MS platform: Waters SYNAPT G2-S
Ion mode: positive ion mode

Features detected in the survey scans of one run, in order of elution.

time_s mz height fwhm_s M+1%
91 301.139 3.3e3 6 -
91 138.092 2.9e3 6 -
91 224.128 2.8e3 6 -
91 240.087 2.7e3 4 -
91 200.036 2.3e3 6 -
91 257.059 2.0e3 7 -
91 298.175 1.9e3 9 -
91 330.165 1.7e3 7 -
91 232.117 1.6e3 5 -
91 324.156 1.3e3 7 -
92 167.082 8.0e3 3 -
92 336.155 7.7e3 4 -
92 170.081 6.4e3 6 -
92 296.160 5.7e3 6 -
92 154.087 5.1e3 5 -
92 295.127 4.8e3 6 -
92 307.165 4.7e3 3 -
92 216.088 4.0e3 4 -
92 327.155 3.1e3 6 -
92 167.118 3.0e3 7 -
92 220.097 2.2e3 7 -
92 193.097 2.2e3 3 -
92 194.081 2.1e3 25 -
92 398.145 1.8e3 5 -
92 153.055 1.6e3 15 -
92 299.108 1.2e3 6 -
92 134.097 1.1e3 6 -
93 151.087 7.3e3 5 -
93 364.139 5.0e3 4 -
93 282.181 4.6e3 5 -
93 207.113 4.2e3 7 -
93 148.112 2.8e3 4 -
93 139.087 1.3e3 9 -
94 152.107 5.6e3 5 -
94 315.155 4.8e3 4 -
94 292.166 4.1e3 7 -
94 263.139 3.9e3 4 -
94 179.082 3.5e3 3 -
94 174.091 3.1e3 5 -
94 193.050 2.9e3 4 -
94 313.124 2.1e3 7 -
94 266.103 2.0e3 3 -
94 234.078 2.0e3 11 -
94 227.092 1.8e3 5 -
94 308.196 1.4e3 9 -
94 321.145 1.3e3 20 -
94 166.050 1.0e3 5 -
95 195.113 8.6e3 7 -
95 245.150 6.7e3 4 -
95 140.108 5.5e3 4 -
95 214.107 3.9e3 6 -
95 176.071 3.9e3 9 -
95 176.107 3.0e3 9 -
95 349.140 2.9e3 8 -
95 196.061 2.1e3 6 -
95 222.113 1.9e3 12 -
95 155.107 1.7e3 6 -
95 151.076 1.6e3 26 -
95 351.157 1.5e3 7 -
95 358.113 1.1e3 11 -
96 132.102 6.5e3 6 -
96 174.058 5.5e3 5 -
96 241.070 3.9e3 5 -
96 244.130 3.6e3 7 -
96 224.128 3.5e3 6 -
96 277.155 3.5e3 8 -
96 306.144 3.5e3 9 -
96 164.107 3.4e3 6 -
96 208.060 3.2e3 4 -
96 186.113 3.0e3 7 -
96 251.102 2.8e3 7 -
96 173.082 2.6e3 3 -
96 193.134 2.5e3 7 -
96 251.087 2.4e3 8 -
96 269.113 2.1e3 6 -
96 223.060 2.0e3 6 -
96 335.165 1.9e3 9 -
96 178.123 1.8e3 6 -
96 195.065 1.7e3 7 -
96 170.062 1.7e3 7 -
96 439.171 1.6e3 11 -
96 181.050 1.4e3 9 -
96 228.123 1.1e3 10 -
96 312.191 9.4e2 10 -
97 286.140 7.3e3 6 19
97 198.124 7.2e3 6 -
97 213.123 7.1e3 5 -
97 206.118 6.9e3 5 -
97 197.092 5.7e3 9 -
97 240.135 4.6e3 7 -
97 250.144 4.4e3 7 -
97 179.071 4.3e3 6 -
97 310.176 3.6e3 8 -
97 165.094 3.3e3 5 -
97 223.144 3.3e3 9 -
97 141.055 3.0e3 4 -
97 162.091 2.7e3 6 -
97 267.097 2.5e3 7 -
97 268.130 2.3e3 8 -
97 290.068 2.1e3 8 -
97 266.140 1.9e3 10 -
97 339.156 1.6e3 21 -
97 252.123 1.5e3 10 -
97 187.109 1.3e3 7 -
97 325.176 1.2e3 25 -
97 183.101 1.1e3 16 -
97 379.064 8.1e2 7 -
99 151.039 8.2e3 4 -
99 146.060 6.7e3 5 -
99 207.065 6.5e3 5 -
99 226.069 4.8e3 4 -
99 277.118 3.6e3 10 -
99 295.165 3.5e3 11 -
99 139.123 3.1e3 5 -
99 203.082 2.9e3 7 -
99 205.097 2.9e3 6 -
99 422.202 2.9e3 4 -
99 225.075 2.8e3 6 -
99 301.176 2.5e3 12 -
99 219.113 2.2e3 21 -
99 187.073 2.0e3 9 -
99 249.124 1.9e3 13 -
99 280.119 1.6e3 7 -
99 255.085 1.6e3 5 -
99 200.128 1.5e3 16 -
99 316.119 1.4e3 6 -
99 252.086 1.4e3 16 -
99 230.102 1.4e3 6 -
99 404.155 1.3e3 5 -
99 235.144 1.3e3 11 -
99 341.171 9.8e2 8 -
99 337.176 9.0e2 7 -
99 380.134 7.7e2 9 -
100 156.102 8.0e3 6 -
100 253.155 7.9e3 5 -
100 155.071 6.6e3 5 -
100 287.160 6.0e3 6 -
100 198.076 5.2e3 8 -
100 239.139 4.4e3 7 -
100 178.086 3.7e3 5 -
100 261.145 3.6e3 8 -
100 241.155 3.3e3 6 -
100 123.044 3.1e3 6 -
100 359.131 2.3e3 7 -
100 185.071 2.2e3 4 -
100 263.102 2.2e3 6 -
100 421.162 1.5e3 7 -
100 230.138 1.4e3 9 -
100 217.098 1.3e3 10 -
100 228.134 1.3e3 7 -
100 181.134 1.2e3 13 -
100 314.161 8.8e2 7 -
101 152.071 6.3e3 4 -
101 110.060 4.5e3 5 -
101 247.108 3.6e3 5 -
101 191.118 3.3e3 8 -
101 338.134 3.2e3 4 -
101 318.101 1.5e3 6 -
101 163.123 1.3e3 9 -
101 323.123 1.2e3 10 -
101 309.182 1.1e3 7 -
101 248.093 1.0e3 13 -
101 148.040 9.7e2 9 -
102 271.060 8.9e3 3 -
102 333.156 6.8e3 3 -
102 623.124 3.6e3 4 -
102 262.111 3.6e3 3 -
102 310.213 3.2e3 4 -
102 310.146 3.0e3 4 -
102 214.144 2.3e3 9 -
102 231.170 2.2e3 11 -
102 259.202 2.0e3 4 -
102 155.118 1.7e3 9 -
102 252.159 1.7e3 8 -
102 395.182 1.5e3 9 -
102 324.156 1.1e3 6 -
103 220.064 3.5e3 6 -
103 283.112 2.6e3 10 -
103 423.220 1.8e3 4 -
104 159.029 7.3e3 7 -
104 181.086 6.2e3 4 -
104 241.106 5.9e3 5 -
104 133.086 4.8e3 12 -
104 401.238 4.0e3 4 -
104 116.050 4.0e3 7 -
104 317.120 3.2e3 5 -
104 278.102 3.0e3 8 -
104 167.071 3.0e3 11 -
104 344.094 1.5e3 4 -
104 213.111 1.1e3 13 -
104 258.134 1.1e3 4 -
105 362.217 7.7e3 6 -
105 120.081 6.9e3 13 -
105 234.113 4.8e3 7 -
105 164.036 4.6e3 4 -
105 273.076 2.6e3 5 -
105 208.060 2.0e3 6 -
105 212.128 1.2e3 16 -
105 449.107 9.2e2 6 -
105 161.060 7.9e2 11 -
105 103.055 7.8e2 9 -
105 139.075 7.8e2 16 -
106 146.060 6.8e3 4 -
106 164.071 4.4e3 4 -
106 202.108 3.9e3 3 -
106 250.110 3.6e3 6 -
106 149.060 3.1e3 5 -
106 192.066 2.5e3 9 -
106 129.069 1.4e3 11 -
106 254.151 1.3e3 13 -
106 165.139 1.1e3 5 -
106 109.065 1.0e3 14 -
106 418.121 9.5e2 4 -
106 209.081 8.9e2 14 -
107 119.050 9.5e3 3 -
107 332.134 6.5e3 4 -
107 283.165 5.8e3 4 -
107 131.086 4.8e3 6 -
107 130.050 4.5e3 17 -
107 445.265 3.8e3 4 -
107 107.049 3.7e3 5 -
107 186.058 3.6e3 4 -
107 156.102 3.4e3 5 -
107 125.060 3.4e3 6 -
107 195.065 2.9e3 5 -
107 462.290 2.6e3 4 -
107 274.110 2.5e3 6 -
107 189.102 2.2e3 9 -
107 125.097 1.6e3 6 -
107 117.071 1.2e3 25 -
107 172.076 1.1e3 7 -
107 223.133 8.1e2 6 -
107 300.154 7.4e2 6 -
107 141.091 6.6e2 7 -
107 410.182 5.6e2 4 -
108 180.102 7.2e3 4 -
108 137.060 6.9e3 3 -
108 225.124 5.1e3 6 -
108 178.087 4.7e3 5 -
108 221.129 4.4e3 3 -
108 283.129 4.2e3 4 -
108 164.107 2.9e3 4 -
108 237.160 2.5e3 5 -
108 265.154 2.4e3 5 -
108 329.157 2.3e3 5 -
108 276.085 2.2e3 3 -
108 128.108 2.1e3 7 -
108 161.107 8.9e2 6 -
108 249.112 8.6e2 11 -
108 207.101 7.2e2 7 -
108 159.117 6.7e2 10 -
109 427.135 8.0e3 4 -
109 134.060 7.1e3 6 -
109 192.103 5.6e3 4 -
109 149.097 4.7e3 8 -
109 295.129 4.6e3 4 -
109 178.050 4.3e3 4 -
109 406.206 3.9e3 3 -
109 359.135 3.7e3 4 -
109 259.109 3.5e3 5 -
109 167.106 3.2e3 10 -
109 121.065 3.1e3 11 -
109 163.112 3.0e3 6 -
109 246.079 2.8e3 4 -
109 205.098 2.8e3 6 -
109 198.113 2.8e3 6 -
109 145.102 2.6e3 7 -
109 238.107 2.4e3 11 -
109 153.091 2.4e3 5 -
109 162.092 2.4e3 5 -
109 246.170 2.3e3 8 -
109 395.188 2.2e3 4 -
109 333.143 1.4e3 6 -
109 173.096 1.3e3 13 -
109 232.118 1.3e3 9 -
109 115.055 1.2e3 12 -
109 334.142 1.0e3 5 -
109 106.065 1.0e3 5 -
109 260.093 9.2e2 9 -
109 145.065 8.5e2 15 -
110 271.060 7.6e3 4 -
110 316.212 6.3e3 3 -
110 372.127 4.5e3 5 -
110 289.069 4.2e3 3 -
110 175.148 3.7e3 3 -
110 119.086 1.9e3 5 -
110 204.102 1.8e3 8 -
110 242.139 1.8e3 5 -
110 253.118 1.4e3 7 -
110 133.065 1.0e3 16 -
110 206.118 8.9e2 13 -
110 322.132 8.5e2 9 -
110 128.062 6.4e2 16 -
111 195.101 8.6e3 4 -
111 158.060 6.0e3 4 -
111 387.162 5.2e3 4 -
111 168.102 2.8e3 4 -
111 132.045 2.3e3 3 -
111 291.132 1.7e3 7 -
111 188.107 1.5e3 17 -
111 239.089 1.3e3 9 -
111 324.228 1.3e3 9 -
111 353.083 1.2e3 8 -
111 133.052 6.7e2 10 -
112 259.100 9.0e3 4 -
112 181.134 7.0e3 3 -
112 160.076 5.4e3 4 -
112 181.086 4.7e3 6 -
112 153.139 4.0e3 5 -
112 163.075 3.4e3 5 -
112 206.081 3.3e3 3 -
112 159.029 3.2e3 3 -
112 223.143 2.8e3 8 -
112 135.081 2.5e3 6 -
112 413.176 2.3e3 8 -
112 230.083 1.9e3 6 -
112 141.019 1.2e3 13 -
112 211.133 1.0e3 9 -
113 174.092 8.4e3 7 -
113 409.184 7.6e3 4 -
113 269.150 7.4e3 5 -
113 189.127 6.9e3 6 -
113 180.066 6.4e3 6 -
113 261.090 5.5e3 7 -
113 231.113 4.8e3 5 -
113 250.144 4.0e3 11 -
113 168.081 3.7e3 6 -
113 339.092 3.3e3 5 -
113 207.138 3.2e3 10 -
113 266.140 3.2e3 6 -
113 243.134 3.1e3 4 -
113 132.102 3.0e3 5 -
113 201.123 2.9e3 6 -
113 232.134 2.4e3 9 -
113 270.133 1.9e3 11 -
113 147.117 1.6e3 13 -
113 177.091 1.5e3 26 -
113 171.116 1.1e3 9 -
113 173.083 5.3e2 10 -
115 145.029 5.1e3 8 -
115 331.132 4.9e3 5 -
115 143.073 4.5e3 5 -
115 151.112 4.3e3 7 -
115 181.097 3.2e3 5 -
115 340.177 3.0e3 9 -
115 178.046 2.0e3 5 -
115 191.072 2.0e3 9 -
115 313.176 5.3e2 9 -
116 158.097 8.0e3 6 -
116 417.118 7.1e3 6 -
116 163.123 6.5e3 7 -
116 161.108 6.1e3 5 -
116 176.107 5.8e3 6 -
116 109.101 5.6e3 7 -
116 162.092 4.9e3 5 -
116 122.060 4.5e3 7 -
116 128.071 4.5e3 6 -
116 148.076 4.2e3 9 -
116 176.072 4.0e3 5 -
116 345.158 3.7e3 4 -
116 177.164 3.7e3 3 -
116 253.154 3.4e3 7 -
116 132.081 2.8e3 10 -
116 220.097 2.6e3 9 -
116 357.152 2.5e3 10 -
116 177.103 1.5e3 13 -
116 275.138 1.4e3 8 -
116 202.087 1.1e3 11 -
116 187.111 7.6e2 23 -
117 382.150 5.3e3 3 -
117 550.342 2.8e3 4 -
117 425.177 2.7e3 5 -
117 191.143 2.5e3 4 -
117 313.129 2.3e3 5 -
117 173.133 2.3e3 4 -
117 229.105 1.1e3 7 -
117 286.110 1.1e3 6 -
118 209.117 7.1e3 6 -
118 131.086 3.4e3 5 -
118 225.110 2.8e3 6 -
118 356.218 2.0e3 6 -
118 162.022 1.3e3 6 -
118 295.114 1.2e3 4 -
118 170.061 1.2e3 7 -
118 229.064 1.1e3 4 -
118 243.064 8.8e2 4 -
118 366.119 7.1e2 11 -
119 179.107 6.3e3 4 -
119 240.122 4.3e3 5 -
119 136.076 3.3e3 4 -
119 367.132 2.2e3 9 -
119 263.104 1.9e3 5 -
119 161.096 1.7e3 6 -
119 426.177 1.4e3 10 -
119 135.117 1.4e3 4 -
119 326.160 9.0e2 9 -
120 302.150 8.6e3 6 -
120 296.160 3.6e3 4 -
120 164.038 2.2e3 6 -
120 159.092 2.0e3 6 -
